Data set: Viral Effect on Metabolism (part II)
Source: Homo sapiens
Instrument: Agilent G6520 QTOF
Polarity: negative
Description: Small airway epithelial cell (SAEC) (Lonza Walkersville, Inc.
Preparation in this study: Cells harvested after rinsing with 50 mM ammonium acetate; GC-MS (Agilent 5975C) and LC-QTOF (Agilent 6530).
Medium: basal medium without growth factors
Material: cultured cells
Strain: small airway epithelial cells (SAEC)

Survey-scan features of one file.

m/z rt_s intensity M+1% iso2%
419.084 534 1.9e3 - -
457.148 535 1.4e3 34 -
115.023 535 1.4e3 - -
276.050 535 1.3e3 - -
572.104 535 1.1e3 - -
251.095 535 1.0e3 - -
1034.309 536 2.0e3 86 -
275.052 536 1.6e3 - -
573.101 537 2.4e3 - -
209.071 538 1.4e3 - -
368.981 539 2.2e3 - -
452.154 539 1.5e3 - -
479.184 539 1.4e3 - -
1011.325 539 1.3e3 - -
761.249 539 1.2e3 - -
134.895 540 2.4e3 - -
297.200 540 1.1e3 - -
394.977 540 1.0e3 - -
518.180 541 1.1e3 - -
463.105 542 1.3e3 - -
335.071 542 1.0e3 - -
831.184 543 2.8e3 43 -
1091.265 543 1.2e3 - -
411.052 544 2.1e3 - -
241.092 544 1.7e3 - -
202.053 545 3.1e3 - -
394.159 545 1.9e3 - -
833.182 547 1.8e3 - -
236.066 547 1.2e3 - -
997.350 547 1.2e3 54 -
129.043 548 1.4e3 - -
674.043 548 1.2e3 - -
457.150 549 1.4e3 - -
364.116 550 1.5e3 - -
115.024 550 1.0e3 - -
205.053 550 9.8e2 - -
192.034 552 1.5e3 - -
501.170 554 2.1e3 - -
377.047 554 1.5e3 - -
112.985 554 1.1e3 - -
674.221 555 2.8e3 - -
415.146 555 1.7e3 - -
136.892 555 1.2e3 - -
388.820 555 1.0e3 - -
474.112 557 1.6e3 - -
891.140 558 1.5e3 - -
732.184 558 1.3e3 - -
219.103 558 1.1e3 - -
675.225 559 1.0e3 57 -
413.107 559 9.9e2 - -
137.035 560 2.0e3 - -
530.058 560 1.4e3 - -
185.992 561 1.6e3 - -
434.951 561 1.1e3 - -
162.838 562 2.7e3 - -
629.061 562 2.6e3 25 -
248.043 562 2.4e3 - -
161.995 562 1.2e3 - -
532.065 562 1.1e3 - -
380.973 562 1.0e3 - -
203.020 562 1.0e3 - -
908.054 563 1.2e3 - -
472.100 564 2.8e3 - -
114.021 564 1.3e3 - -
192.035 564 1.3e3 - -
236.064 565 1.6e3 - -
115.021 565 1.2e3 - -
211.067 565 1.1e3 - -
225.083 566 1.2e3 - -
391.126 566 1.2e3 - -
339.035 566 9.8e2 - -
631.059 567 2.4e3 - -
446.076 567 1.0e3 - -
428.937 568 1.5e3 - -
471.926 568 1.1e3 - -
618.082 568 1.1e3 - -
113.035 569 1.7e3 - -
274.051 570 3.1e3 - -
388.820 571 1.2e3 - -
430.964 571 1.0e3 - -
470.252 572 1.2e3 - -
214.045 573 2.3e3 - -
494.960 574 1.1e3 - -
189.006 574 9.9e2 - -
257.053 575 2.6e3 - -
370.979 575 1.8e3 - -
379.047 575 1.2e3 - -
416.963 575 1.0e3 - -
160.841 576 2.7e3 - -
235.077 576 1.9e3 - -
318.041 576 1.7e3 - -
1010.028 576 1.6e3 - -
687.020 576 1.6e3 - -
316.061 576 1.3e3 - -
744.971 576 1.3e3 - -
115.026 576 1.2e3 - -
241.217 577 2.7e3 - -
311.168 577 2.5e3 - -
325.186 577 2.1e3 - -
195.810 577 2.0e3 - -
691.976 577 1.9e3 - -
689.017 577 1.9e3 - -
269.245 577 1.7e3 - -
152.883 577 1.6e3 - -
197.807 578 2.8e3 - -
199.805 578 1.6e3 - -
266.804 578 1.1e3 - -
457.151 578 9.8e2 - -
746.976 579 1.3e3 - -
695.009 579 1.0e3 - -
388.121 580 2.7e3 - -
486.895 580 1.4e3 - -
588.835 580 1.3e3 - -
530.878 581 2.4e3 - -
526.883 581 2.1e3 - -
268.801 581 1.7e3 - -
586.839 581 1.6e3 - -
1108.999 581 1.3e3 - -
423.083 581 1.1e3 - -
333.004 581 1.0e3 - -
990.089 581 1.0e3 - -
672.049 582 2.7e3 - -
518.185 582 1.5e3 - -
146.048 582 1.3e3 - -
528.879 583 3.5e3 - -
732.004 583 1.6e3 - -
164.836 583 1.0e3 - -
788.961 584 3.7e3 23 74
354.010 584 3.4e3 - -
146.982 584 2.7e3 - -
786.963 584 2.2e3 - -
413.966 584 1.6e3 - -
426.940 584 1.4e3 - -
585.077 584 1.1e3 - -
904.880 584 1.1e3 - -
270.797 584 1.0e3 - -
995.078 584 1.0e3 - -
94.925 585 3.1e3 - -
1195.204 585 1.6e3 - -
492.904 585 1.6e3 - -
579.173 585 1.4e3 - -
1166.957 585 1.3e3 - -
520.168 585 1.2e3 - -
590.251 585 1.2e3 - -
846.920 586 2.0e3 - -
527.129 586 1.9e3 - -
889.143 586 1.5e3 - -
433.180 586 1.4e3 - -
676.043 586 1.3e3 - -
1164.960 586 1.1e3 - -
646.793 586 1.0e3 - -
989.086 587 2.9e3 - -
1049.041 587 2.4e3 - -
559.125 587 2.2e3 - -
527.122 587 2.1e3 - -
787.198 587 1.5e3 - -
474.920 587 1.4e3 - -
992.086 587 1.3e3 - -
730.007 587 1.2e3 - -
148.982 587 1.1e3 - -
289.076 587 9.9e2 - -
818.210 588 3.6e3 - -
993.081 588 2.7e3 39 -
209.076 588 2.1e3 - -
150.886 588 1.8e3 - -
225.080 588 1.2e3 - -
906.874 588 1.0e3 - -
733.000 589 3.6e3 - -
432.947 589 2.4e3 - -
848.916 589 1.7e3 - -
498.371 589 1.3e3 - -
734.998 589 1.2e3 - -
1193.206 590 2.8e3 - -
877.165 590 2.8e3 32 -
674.046 590 2.6e3 - -
1191.208 590 2.2e3 - -
1051.040 590 1.9e3 - -
932.131 590 1.8e3 - -
118.970 590 1.7e3 - -
529.116 590 1.5e3 - -
1047.045 590 1.4e3 - -
447.180 590 1.4e3 - -
677.037 590 1.3e3 - -
792.956 590 1.2e3 - -
587.073 590 1.2e3 - -
378.984 590 1.1e3 - -
286.106 590 1.1e3 - -
931.362 591 1.4e3 - -
789.196 591 1.2e3 - -
456.198 591 1.2e3 - -
850.916 591 1.1e3 - -
874.171 592 3.0e3 - -
231.061 592 2.1e3 - -
522.281 592 1.8e3 - -
1107.002 592 1.4e3 - -
435.002 592 1.1e3 - -
416.972 592 1.0e3 - -
1135.248 593 3.7e3 46 45
371.088 593 1.3e3 - -
490.905 593 1.2e3 - -
618.086 593 1.1e3 - -
320.030 593 1.0e3 - -
649.301 594 3.6e3 - -
876.169 594 2.7e3 - -
185.994 594 2.2e3 - -
1194.208 594 1.3e3 - -
949.098 594 1.2e3 - -
731.236 594 1.2e3 - -
210.041 594 1.2e3 - -
211.072 594 1.1e3 - -
174.106 595 1.7e3 - -
909.383 595 1.6e3 - -
152.938 595 1.4e3 - -
446.073 596 1.4e3 - -
729.239 597 2.0e3 - -
695.025 597 1.9e3 - -
460.972 597 1.5e3 - -
650.301 597 1.3e3 - -
518.929 597 1.1e3 - -
130.049 597 1.1e3 - -
379.048 598 2.1e3 - -
819.207 598 2.0e3 - -
693.025 598 1.8e3 - -
706.993 598 1.1e3 - -
635.069 599 3.7e3 25 77
89.025 599 2.2e3 - -
501.172 599 2.0e3 - -
491.144 599 1.4e3 - -
955.103 599 1.2e3 - -
779.004 599 1.0e3 - -
458.974 600 2.0e3 - -
719.055 600 1.9e3 - -
407.063 600 1.8e3 - -
233.001 600 1.2e3 - -
955.113 600 1.0e3 - -
706.145 600 1.0e3 - -
201.030 601 2.0e3 - -
721.048 601 1.7e3 - -
480.960 601 1.5e3 - -
481.030 601 1.0e3 - -
249.033 602 2.8e3 - -
895.150 602 1.8e3 - -
459.050 602 1.6e3 - -
429.043 602 1.4e3 - -
378.050 602 1.1e3 - -
1079.287 602 1.1e3 - -
1001.117 602 1.0e3 - -
399.033 603 2.3e3 - -
401.019 603 2.1e3 - -
909.380 603 1.6e3 50 -
528.958 603 1.4e3 - -
897.151 603 1.4e3 - -
483.021 603 1.3e3 - -
394.990 603 1.1e3 - -
741.037 603 1.1e3 - -
225.082 603 1.0e3 - -
393.066 604 1.9e3 - -
705.058 604 1.6e3 - -
979.134 604 1.0e3 - -
921.179 605 2.7e3 35 62
193.008 605 1.6e3 - -
609.184 605 1.4e3 - -
631.165 605 1.2e3 - -
128.139 605 1.2e3 - -
205.059 605 1.1e3 - -
683.075 606 2.7e3 28 -
1097.271 606 1.6e3 60 87
253.070 606 1.5e3 - -
178.057 606 1.5e3 - -
1181.253 606 1.4e3 - -
431.106 606 1.2e3 - -
839.202 607 2.6e3 - -
258.058 607 1.4e3 - -
434.187 607 1.2e3 - -
359.025 608 2.9e3 - -
943.159 608 1.7e3 - -
662.096 608 1.3e3 - -
417.067 608 1.3e3 - -
599.095 608 1.2e3 - -
661.356 608 1.0e3 - -
663.083 609 2.4e3 - -
405.136 609 1.4e3 - -
387.036 609 1.2e3 - -
345.009 610 1.9e3 - -
249.037 611 1.9e3 - -
462.999 611 1.5e3 - -
301.068 611 1.4e3 - -
581.161 611 1.4e3 - -
522.159 611 1.3e3 - -
965.140 611 1.2e3 - -
493.120 611 1.1e3 - -
953.344 611 1.1e3 - -
662.171 611 1.0e3 - -
839.230 612 2.1e3 - -
715.245 612 1.4e3 - -
663.170 612 1.1e3 - -
561.133 612 1.0e3 - -
580.174 613 2.9e3 - -
255.107 613 2.8e3 - -
367.035 614 1.6e3 - -
414.145 614 1.5e3 - -
908.266 614 1.5e3 - -
225.081 614 1.4e3 - -
172.005 614 1.3e3 - -
456.194 614 1.3e3 - -
743.173 614 1.2e3 - -
707.110 615 2.1e3 - -
271.085 615 1.7e3 - -
390.116 615 1.3e3 - -
605.997 615 1.2e3 - -
439.046 615 1.1e3 - -
322.085 616 1.4e3 - -
662.167 616 1.1e3 - -
587.087 616 1.1e3 - -
683.151 617 2.7e3 - -
501.170 617 2.2e3 - -
455.166 617 2.1e3 - -
602.158 617 1.9e3 - -
945.199 617 1.6e3 56 -
514.148 617 1.6e3 - -
365.267 617 1.3e3 - -
569.031 617 1.2e3 - -
484.098 617 1.2e3 - -
258.986 617 1.1e3 - -
693.266 618 2.1e3 - -
565.102 618 1.6e3 - -
690.386 618 1.6e3 - -
611.044 618 1.1e3 - -
686.140 619 1.5e3 - -
718.392 619 1.2e3 - -
1183.244 619 1.1e3 - -
775.224 619 1.0e3 - -
865.215 620 2.5e3 - -
908.269 620 1.7e3 - -
801.217 620 1.5e3 - -
270.940 620 1.4e3 - -
676.353 620 1.1e3 - -
417.069 621 1.7e3 - -
967.187 621 1.4e3 - -
121.030 621 1.4e3 - -
233.045 621 1.3e3 - -
508.063 621 1.1e3 - -
789.107 621 1.0e3 - -
707.116 622 2.6e3 39 -
589.064 622 2.2e3 - -
515.146 622 1.7e3 - -
281.098 622 1.3e3 - -
581.167 623 1.8e3 - -
861.235 623 1.7e3 - -
367.040 623 1.7e3 - -
522.154 623 1.7e3 - -
729.102 623 1.3e3 - -
661.171 624 3.5e3 - -
1167.261 624 2.6e3 - -
424.081 624 1.9e3 - -
839.239 624 1.8e3 - -
767.142 624 1.7e3 - -
305.071 624 1.6e3 - -
1168.290 624 1.2e3 - -
441.035 624 1.0e3 - -
760.252 625 3.2e3 - -
241.091 625 1.8e3 - -
235.180 625 1.5e3 - -
1145.278 626 3.6e3 47 36
335.066 626 3.2e3 - -
1041.314 626 2.3e3 - -
663.376 626 1.6e3 - -
983.993 626 1.2e3 - -
648.192 627 3.3e3 - -
886.200 627 2.6e3 69 -
258.057 627 1.7e3 - -
515.152 627 1.7e3 - -
403.097 627 1.7e3 - -
619.110 627 1.5e3 - -
930.251 627 1.3e3 - -
535.126 628 3.5e3 26 -
795.205 628 1.9e3 - -
253.074 628 1.3e3 - -
219.083 628 1.2e3 - -
774.227 628 1.1e3 - -
439.046 628 1.0e3 - -
343.073 629 2.7e3 - -
605.131 629 2.1e3 - -
403.093 629 1.8e3 - -
1125.296 629 1.8e3 - -
879.189 629 1.7e3 - -
1055.287 629 1.1e3 - -
467.150 629 1.0e3 - -
357.041 630 2.5e3 - -
901.169 630 1.5e3 - -
1189.243 630 1.2e3 - -
838.474 630 1.1e3 - -
702.378 630 1.1e3 - -
715.405 630 1.1e3 - -
604.139 631 2.6e3 - -
543.135 631 2.4e3 - -
909.179 631 1.4e3 - -
649.190 631 1.3e3 - -
747.057 631 1.0e3 - -
731.082 632 3.7e3 - -
